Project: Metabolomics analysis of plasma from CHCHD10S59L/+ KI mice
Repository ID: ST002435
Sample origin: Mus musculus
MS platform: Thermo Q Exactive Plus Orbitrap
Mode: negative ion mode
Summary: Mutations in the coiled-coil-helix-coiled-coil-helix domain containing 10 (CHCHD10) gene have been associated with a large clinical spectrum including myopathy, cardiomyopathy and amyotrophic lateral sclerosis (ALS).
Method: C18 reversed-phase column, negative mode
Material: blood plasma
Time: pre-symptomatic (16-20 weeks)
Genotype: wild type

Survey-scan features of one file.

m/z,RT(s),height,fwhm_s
125.023,50,1.4e6,3
325.126,50,4.4e6,4
337.126,50,7.6e6,3
412.031,50,6.2e6,4
157.061,50,5.1e6,3
298.115,50,3.6e6,4
242.080,50,3.1e6,3
181.071,50,1.7e6,3
214.048,50,1.3e6,3
286.061,50,1.3e6,4
344.102,50,1.2e6,3
284.099,50,8.2e5,4
159.077,51,1.3e6,3
261.023,51,1.2e6,3
177.040,51,9.0e5,5
157.036,51,3.1e6,3
307.115,51,1.8e6,3
207.051,51,1.2e6,6
165.040,51,6.9e6,3
269.088,51,2.4e6,3
75.007,51,1.5e6,4
305.961,51,1.1e6,3
160.061,51,1.0e6,2
189.087,51,9.4e5,3
195.051,51,5.3e7,3
193.035,51,1.3e7,4
215.032,51,1.0e7,4
221.999,51,5.4e6,2
237.973,51,2.9e6,3
169.985,51,1.1e6,3
389.134,51,1.1e6,2
289.987,51,8.6e5,3
132.029,52,8.1e7,3
154.011,52,1.8e7,2
367.106,52,1.1e7,4
365.005,52,5.7e6,3
72.992,52,3.6e6,3
366.109,52,3.0e6,4
253.057,52,2.8e6,2
309.032,52,2.5e6,2
200.017,52,2.5e6,2
346.988,52,2.0e6,2
264.041,52,1.9e6,3
331.014,52,1.9e6,2
325.006,52,1.7e6,2
277.973,52,1.3e6,5
303.024,52,1.1e6,2
244.963,52,1.0e6,2
323.979,52,8.4e5,3
68.994,52,8.3e5,8
317.980,52,4.8e6,2
88.039,52,4.1e6,2
287.050,52,3.1e6,2
424.032,53,1.3e6,2
135.029,53,3.3e7,2
312.094,53,1.8e6,3
273.972,53,1.6e6,2
289.945,53,1.1e6,2
315.094,53,9.9e5,2
116.927,53,4.8e7,6
117.928,53,5.3e6,6
323.080,53,2.9e6,1
114.933,53,2.3e6,5
118.926,53,1.2e6,5
267.963,53,1.1e6,2
251.989,53,5.1e6,2
164.956,53,4.8e6,2
383.101,53,2.9e6,1
99.924,53,2.6e6,3
329.945,53,2.3e6,2
282.919,53,1.2e6,3
354.073,53,1.2e6,3
180.930,53,1.1e6,2
223.046,53,1.0e6,2
381.085,53,9.5e5,1
284.916,53,9.5e5,2
371.948,53,8.9e5,2
377.006,53,8.8e5,1
402.878,53,8.8e5,2
380.006,53,8.5e5,1
175.047,53,8.0e5,3
277.033,54,4.4e7,2
278.982,54,1.8e7,1
336.888,54,2.6e6,3
209.030,54,2.4e6,2
352.862,54,2.0e6,2
169.954,54,1.9e6,1
396.992,54,1.8e6,2
231.955,54,1.3e6,1
294.977,54,9.0e5,1
500.855,54,8.3e5,3
230.007,54,4.6e6,2
216.928,54,1.4e7,2
178.884,54,9.9e6,2
330.880,54,4.2e6,2
232.902,54,4.2e6,3
380.896,54,3.2e6,2
198.917,54,2.9e6,3
144.922,54,2.7e6,3
434.865,54,2.3e6,2
450.839,54,1.6e6,2
532.842,54,1.5e6,2
132.922,54,1.5e6,3
525.899,54,8.5e5,2
96.968,54,1.7e8,2
194.946,54,6.4e7,2
176.935,54,4.0e7,2
78.958,54,2.8e7,2
314.906,54,1.3e7,2
292.924,54,9.3e6,2
412.883,54,6.8e6,2
158.925,54,4.3e6,2
428.857,54,2.5e6,2
443.812,54,2.1e6,2
548.816,54,1.4e6,2
510.860,54,1.1e6,2
179.884,54,9.1e5,2
639.767,54,8.8e5,2
390.901,54,8.1e5,1
196.894,55,6.6e7,2
197.895,55,7.3e6,2
331.055,55,3.8e6,2
105.018,55,2.4e6,3
296.820,55,2.1e6,2
198.893,55,1.8e6,2
541.789,55,1.3e6,1
209.066,55,1.0e6,2
115.920,55,2.6e7,3
383.967,55,7.9e6,2
116.920,55,2.8e6,3
99.924,55,2.6e6,1
427.922,55,1.7e6,3
241.892,55,1.6e6,2
149.008,55,1.3e6,3
247.858,55,1.1e6,2
113.925,55,1.1e6,3
357.000,55,8.6e5,2
503.926,55,7.9e5,3
285.990,55,5.6e6,2
259.023,55,2.8e6,2
333.060,55,2.7e6,2
75.007,55,1.8e6,4
302.993,55,2.7e6,2
199.969,56,1.9e6,2
314.993,56,8.8e6,2
207.836,56,2.3e6,1
255.060,56,8.8e5,2
215.067,56,1.2e8,3
195.811,56,5.9e7,2
233.078,56,1.2e7,4
237.049,56,7.4e6,2
335.027,56,5.3e6,2
193.815,56,3.4e6,2
321.966,56,2.8e6,3
253.023,56,2.6e6,2
351.001,56,2.1e6,2
453.125,56,1.9e6,1
353.037,56,1.7e6,3
198.808,56,1.5e6,2
377.906,56,1.3e6,1
196.811,56,1.2e6,2
431.142,56,1.2e6,1
171.077,56,1.1e6,2
375.909,56,1.1e6,1
469.098,56,1.0e6,1
339.932,56,1.0e6,1
357.009,56,9.0e5,1
216.064,56,8.0e5,2
257.811,57,3.1e6,4
259.808,57,3.1e6,4
313.045,57,2.4e7,2
433.004,57,3.0e6,2
448.978,57,1.5e6,2
261.806,57,9.6e5,4
314.906,57,8.6e6,2
158.925,57,2.9e6,2
428.857,57,2.3e6,1
434.865,57,1.0e6,2
99.924,57,8.5e5,5
194.946,57,5.2e7,1
176.935,57,3.2e7,2
292.924,57,6.8e6,1
412.883,57,4.5e6,1
330.880,57,3.2e6,2
381.812,57,2.8e6,2
170.901,57,1.1e6,3
443.812,57,1.0e6,1
144.922,57,1.0e6,2
383.809,57,1.0e6,2
541.789,57,9.4e5,1
196.950,57,8.2e5,1
132.945,58,1.2e7,3
154.927,58,4.1e6,4
221.834,58,3.7e6,3
319.812,58,2.3e6,2
321.809,58,1.7e6,2
156.924,58,1.5e6,3
203.067,58,1.2e7,2
171.006,58,2.4e6,5
135.894,58,1.1e7,6
134.894,59,9.7e7,6
136.891,59,3.2e7,6
153.868,59,4.8e6,9
132.899,59,4.6e6,6
137.891,59,3.5e6,6
155.865,59,2.8e6,9
110.898,59,9.8e5,7
138.889,59,9.1e5,6
174.839,59,2.4e6,6
94.924,59,1.7e6,10
201.802,59,1.1e7,8
193.815,59,4.3e6,8
160.841,59,4.1e6,9
162.838,59,3.6e6,12
172.842,59,3.0e6,5
92.927,59,2.6e6,10
209.808,59,1.6e6,5
164.835,59,1.3e6,7
108.901,59,1.2e6,6
203.799,59,9.7e5,7
198.808,60,2.1e6,8
229.012,60,1.3e6,9
207.811,60,9.5e5,5
176.836,61,8.0e5,6
197.808,61,9.6e7,8
195.811,61,7.5e7,9
199.805,61,4.9e7,8
241.758,61,7.3e6,4
239.760,61,3.8e6,4
245.752,61,1.6e6,4
196.811,61,1.4e6,8
122.893,61,1.1e6,3
133.013,62,1.2e6,3
209.833,62,1.8e6,8
78.958,63,8.1e5,2
205.839,64,5.2e6,8
157.862,64,1.6e6,8
133.013,64,1.1e6,3
163.846,64,1.0e6,8
108.901,64,8.8e5,3
78.918,64,8.1e5,7
207.836,64,5.2e6,8
162.842,64,1.8e6,8
164.839,64,1.6e6,8
161.849,64,1.1e6,8
125.872,64,8.0e5,7
297.734,65,3.4e6,6
217.865,65,1.8e6,6
299.731,65,1.7e6,6
215.868,65,3.1e6,6
295.737,65,2.8e6,6
122.893,65,1.5e6,5
159.859,65,9.6e5,7
349.961,66,1.8e6,4
315.042,66,1.8e6,9
152.995,66,8.4e5,4
225.897,66,1.1e6,2
124.990,66,1.0e6,6
283.055,66,8.9e5,5
114.933,66,8.1e5,5
261.073,67,1.6e7,5
116.927,67,1.6e7,6
61.987,67,2.1e6,5
117.927,67,2.0e6,6
229.048,67,1.3e6,2
313.066,67,3.4e6,2
124.006,67,9.9e5,7
379.972,67,9.1e5,1
329.040,67,1.2e6,2
360.999,67,1.1e6,4
443.921,67,9.7e5,2
343.995,68,1.3e8,29
688.998,68,3.5e6,4
132.899,68,1.8e6,2
658.068,68,9.9e5,3
134.894,68,3.9e7,2
115.920,68,1.3e7,4
136.891,68,1.1e7,2
342.000,68,8.3e6,29
135.894,68,3.7e6,2
417.083,68,1.2e6,2
621.131,68,1.1e6,5
116.920,68,1.3e6,3
99.924,68,1.1e6,5
605.157,69,3.6e6,7
389.061,69,2.1e6,4
144.922,69,1.4e6,3
636.086,69,1.7e7,21
191.019,69,2.1e6,4
184.985,69,8.5e5,7
346.000,69,2.8e6,28
477.077,69,2.3e6,5
389.015,69,1.8e6,14
96.959,69,1.2e6,12
300.006,69,8.9e5,3
391.009,70,3.0e7,17
160.024,70,5.0e6,4
444.093,70,2.6e6,6
291.217,70,1.7e6,4
290.948,70,9.3e5,4
152.001,70,3.3e6,6
116.034,70,8.4e5,4
639.095,71,2.4e6,20
75.007,71,1.3e6,9
247.094,73,5.7e6,12
273.073,73,4.4e6,12
290.952,73,2.5e6,6
88.039,73,1.1e6,4
157.097,73,9.6e5,9
294.092,73,3.1e6,13
393.013,73,1.3e6,11
203.103,74,1.1e6,11
89.023,74,7.4e7,4
291.084,75,1.6e9,13
159.113,75,1.7e6,11
403.066,75,1.1e6,3
248.097,75,8.6e5,7
644.089,75,8.2e5,6
187.041,75,8.0e5,4
583.175,75,4.3e7,13
103.919,76,1.0e6,27
115.920,77,6.9e6,6
389.051,77,4.0e6,16
290.953,77,1.9e6,5
96.959,77,1.2e6,2
132.922,79,2.1e6,9
578.081,79,1.8e6,20
112.984,79,1.9e6,19
291.215,80,1.9e6,4
340.000,80,1.6e6,24
634.091,80,1.4e6,20
96.959,80,1.3e6,3
641.090,81,9.0e5,9
290.954,81,1.3e6,5
315.042,81,1.1e6,11
111.007,82,1.4e6,1
393.013,83,9.3e5,4
627.091,83,8.8e5,11
87.007,84,1.3e6,3
191.019,84,9.3e7,6
111.008,84,8.4e6,6
129.018,84,8.6e5,7
661.097,85,1.0e6,12
87.007,85,1.5e6,2
193.023,86,1.2e6,6
173.008,86,9.7e5,7
638.147,86,1.7e6,4
346.056,86,2.0e6,5
180.066,87,1.3e6,3
690.001,87,9.6e5,12
347.003,88,1.7e6,17
117.927,89,1.6e6,7
313.066,89,1.7e6,13
645.089,89,1.5e6,7
329.040,89,8.2e5,9
115.920,90,1.1e7,24
233.078,90,4.7e6,21
144.922,90,1.7e6,12
99.924,90,8.6e5,2
647.086,90,8.0e5,8
96.968,91,1.3e6,57
356.993,91,3.5e6,7
351.998,92,8.2e5,28
352.997,92,9.5e6,7
166.017,92,1.1e6,8
114.933,93,8.1e5,12
99.924,94,8.3e5,1
170.832,95,1.8e6,321
168.835,95,1.3e6,8
460.923,95,1.0e6,22
68.994,95,9.2e5,20
285.990,95,2.8e6,33
229.047,95,1.1e6,6
353.011,95,1.8e6,22
367.011,95,9.8e5,26
368.010,97,9.5e5,26
369.006,97,8.4e6,27
128.034,97,1.7e7,5
151.025,97,1.4e6,4
114.933,97,8.2e5,48
370.008,98,1.3e6,26
227.960,98,9.1e5,5
117.018,100,6.4e6,4
195.810,101,8.9e5,79
207.931,110,3.3e6,380
227.905,114,1.2e6,4
103.039,115,4.8e6,4
247.963,115,1.6e6,4
611.146,121,1.2e6,6
103.919,129,1.0e6,422
103.039,139,2.5e6,9
241.883,142,3.0e6,58
98.955,142,3.0e6,51
96.959,143,5.6e7,55
197.807,143,1.2e6,81
131.034,176,8.0e5,7
164.071,202,1.8e6,5
235.926,235,4.4e6,422
198.936,235,8.5e5,266
203.082,315,2.3e6,3
